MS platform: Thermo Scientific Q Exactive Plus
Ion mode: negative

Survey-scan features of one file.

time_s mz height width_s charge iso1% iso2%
676 565.2842 2.1e5 3 1 31 -
676 921.3949 1.1e5 3 1 52 13
677 257.1761 2.2e5 3 1 13 -
677 971.5236 2.7e5 4 1 54 -
677 509.2192 2.0e5 3 1 30 -
677 405.2648 1.3e5 4 1 29 -
677 427.2155 9.1e4 3 2 43 -
678 809.4565 1.0e6 3 1 48 -
678 347.1866 1.3e5 4 - - -
678 547.3869 1.3e5 3 - - -
678 855.4878 1.1e5 3 - - -
678 510.2533 9.5e4 3 - - -
679 585.2720 4.6e5 4 1 35 -
679 767.3732 4.0e5 6 1 39 14
679 257.0822 1.7e5 4 1 16 -
679 572.3266 9.3e4 3 - - -
679 765.3576 9.1e4 6 1 49 -
679 935.3748 7.8e5 4 1 54 18
679 392.2293 7.0e5 4 1 20 7
679 718.3843 5.4e5 3 1 37 -
679 397.2210 2.9e5 4 1 18 -
679 795.4770 2.7e5 3 1 48 14
679 414.2500 1.9e5 3 1 26 -
679 365.2100 1.1e5 4 - - -
680 567.3177 4.3e5 3 1 33 -
680 440.2653 2.2e5 3 - - -
680 343.1675 9.3e4 3 2 32 -
681 569.3336 8.4e5 3 1 35 7
681 469.0754 7.3e5 4 1 25 5
681 464.0836 4.2e5 4 1 28 -
681 486.0657 3.1e5 4 1 24 -
681 345.1651 3.0e5 4 2 42 -
681 121.0294 2.2e5 16 1 10 -
681 501.0130 2.0e5 3 1 30 -
681 803.2064 1.6e5 3 - - -
681 508.0863 1.3e5 4 1 21 -
681 691.3369 1.2e5 4 1 33 -
681 486.1041 1.2e5 3 - - -
681 773.4565 1.2e5 2 - - -
681 517.2844 9.3e4 4 - - -
682 146.9660 6.6e5 8 - - -
682 499.3280 4.6e5 3 1 27 -
682 536.3232 3.4e5 3 1 29 -
682 731.3861 1.6e5 3 1 43 -
682 416.2479 7.7e5 3 1 23 -
682 464.1829 4.7e5 3 1 24 -
682 496.2742 3.3e5 3 1 28 -
682 610.3600 1.6e5 5 1 38 -
683 677.3579 1.8e5 4 1 36 -
683 786.4152 1.2e5 3 - - -
683 439.2818 1.1e5 4 1 23 -
684 1117.5665 4.1e5 3 1 62 23
684 572.3263 3.7e5 4 1 33 -
684 421.1305 1.1e5 5 1 22 -
685 569.3337 7.0e5 4 1 32 -
685 469.2808 5.9e5 4 1 26 -
685 583.3125 5.2e5 3 1 30 -
685 423.2755 2.9e5 6 1 28 -
685 627.3752 2.5e5 4 1 35 -
685 108.0572 2.5e5 2 - - -
685 1039.5139 2.2e5 4 1 58 -
685 329.0669 2.0e5 3 - - -
685 108.0552 1.1e5 3 - - -
686 567.3177 8.2e5 3 1 36 -
686 530.1306 5.5e5 3 1 30 9
686 481.0910 4.2e5 3 1 20 28
686 605.2984 2.9e5 4 1 44 -
686 514.2842 2.5e5 4 1 29 -
686 107.9435 1.5e5 3 - - -
686 404.2127 1.4e5 2 2 38 -
686 84.0090 1.0e5 12 - - -
686 624.3391 7.1e5 3 1 35 -
686 483.3333 3.3e5 3 1 29 -
686 603.2826 1.3e5 3 - - -
687 445.1143 1.1e6 3 1 26 4
687 1133.5615 5.1e5 7 1 62 22
687 467.2111 2.7e5 4 1 26 -
687 414.2324 2.5e5 7 1 26 -
687 508.3283 2.2e5 3 1 31 -
687 985.5043 2.0e5 5 1 59 21
687 504.2376 1.2e5 3 - - -
687 497.3491 1.1e5 3 - - -
687 556.2591 1.0e5 5 1 32 -
687 721.3449 9.4e4 3 - - -
687 355.1678 7.7e5 4 2 43 -
687 713.3580 3.7e5 2 1 37 -
687 301.2023 3.1e5 3 1 21 -
687 532.2356 1.9e5 2 1 30 -
687 1131.5459 1.1e5 2 1 51 -
688 555.3113 5.5e5 2 1 35 -
688 673.3551 1.6e5 2 - - -
689 641.3545 5.5e5 3 1 34 9
689 678.3467 3.5e5 2 1 35 -
689 344.1754 1.0e5 3 - - -
689 566.3158 1.0e5 3 - - -
689 775.3059 1.0e5 8 1 50 -
689 583.3124 1.1e6 3 1 34 -
689 416.2478 6.1e5 3 1 22 -
689 757.2944 2.1e5 3 1 44 -
689 467.2652 1.5e5 3 - - -
689 348.1780 1.4e5 3 2 55 -
689 362.1573 1.2e5 3 2 31 -
690 563.2690 2.7e5 4 1 31 -
690 465.2499 1.6e5 3 - - -
690 334.6600 1.6e5 4 - - -
690 676.3299 1.1e5 3 - - -
690 97.4402 1.1e5 5 - - -
691 654.3494 8.7e5 3 1 39 -
691 605.3100 4.7e5 2 - - -
691 570.3186 4.1e5 4 - - -
691 496.2734 2.6e5 5 1 34 -
691 623.2527 2.0e5 3 - - -
691 552.1366 1.9e5 2 - - -
691 677.3586 1.7e5 4 - - -
691 607.3061 1.6e5 2 - - -
691 142.3348 1.6e5 3 - - -
691 669.2579 1.5e5 3 - - -
692 489.1408 5.4e5 3 1 28 -
692 337.1771 1.7e5 4 - - -
692 567.3001 1.4e5 4 1 28 -
692 415.0668 1.2e5 3 - - -
692 997.6256 1.0e6 2 - - -
692 566.2771 9.1e5 3 1 32 -
692 963.6366 8.3e5 2 1 56 -
692 423.2868 5.1e5 3 1 18 -
692 513.3429 3.5e5 4 1 34 -
692 598.2147 2.8e5 2 1 48 -
692 487.2549 2.7e5 5 1 26 -
692 425.2006 2.2e5 3 - - -
692 497.3114 1.9e5 3 - - -
692 469.2569 1.8e5 3 - - -
692 499.3297 1.6e5 4 - - -
692 124.5738 1.6e5 2 - - -
692 1034.6822 1.5e5 3 1 66 -
692 583.2677 1.4e5 3 - - -
692 335.1867 1.1e5 3 - - -
692 409.1893 9.5e4 4 2 42 -
692 97.4390 9.4e4 5 - - -
692 605.2891 9.1e4 2 - - -
693 440.2114 9.1e5 3 1 34 -
693 627.3754 8.5e5 4 1 37 9
693 957.5442 7.9e5 3 1 47 18
693 214.8802 5.0e5 7 - - -
693 969.5083 3.4e5 5 1 45 -
693 298.1452 2.1e5 4 - - -
693 532.2866 2.1e5 3 1 46 -
693 197.8080 2.0e5 5 - - -
693 195.8110 1.9e5 5 - - -
693 527.2986 1.8e5 3 - - -
693 128.0354 1.5e5 429 - - -
693 395.2440 1.5e5 3 - - -
693 141.8681 1.5e5 29 - - -
693 216.8771 1.4e5 9 - - -
693 241.8993 1.2e5 7 - - -
693 199.8052 1.2e5 5 - - -
693 504.2379 1.2e5 5 - - -
693 412.2163 1.1e5 6 - - -
693 564.2263 1.1e5 3 - - -
693 301.1561 1.0e5 5 - - -
694 187.8612 6.6e5 30 1 3 73
695 459.0938 6.8e5 3 1 25 -
695 524.2695 1.3e5 4 1 26 -
695 596.1623 1.2e5 3 - - -
695 324.2182 1.0e5 3 - - -
695 697.3627 9.9e4 4 - - -
695 503.1199 5.1e5 4 1 27 6
695 533.1669 4.8e5 3 1 29 -
695 452.3022 4.6e5 3 1 28 -
695 442.2812 3.1e5 7 - - -
695 542.3164 1.5e5 4 1 31 -
696 287.2231 6.6e5 4 1 19 -
696 532.3044 2.7e5 3 - - -
696 400.2707 1.5e5 3 - - -
697 393.2285 4.0e5 3 1 26 -
697 229.1446 2.3e5 3 - - -
697 1039.5138 1.8e5 3 1 65 -
697 549.1253 1.4e5 3 - - -
697 465.3222 1.2e5 3 - - -
697 593.1512 1.1e5 3 1 40 -
697 108.0572 2.6e5 3 - - -
697 497.3488 2.2e5 3 1 33 -
697 567.3002 1.8e5 3 1 30 -
697 561.3179 1.7e5 3 1 34 -
697 444.2427 1.7e5 3 - - -
697 327.2178 1.6e5 6 1 18 -
697 399.1486 1.2e5 4 - - -
697 108.0551 1.2e5 3 - - -
698 577.1927 4.1e5 3 1 27 -
698 406.0417 2.1e5 3 - - -
698 715.3912 1.8e5 6 1 44 13
698 640.1875 1.3e5 3 - - -
698 515.3044 1.2e5 7 1 25 -
698 345.1649 1.1e5 3 2 40 -
698 512.3051 1.1e5 3 1 36 -
698 841.4626 9.1e4 3 2 77 -
699 475.2677 1.1e6 3 1 28 -
699 146.9660 7.8e5 12 - - -
699 492.2966 7.3e5 3 1 32 -
699 470.2757 7.2e5 3 1 24 -
699 711.3418 5.2e5 4 1 52 13
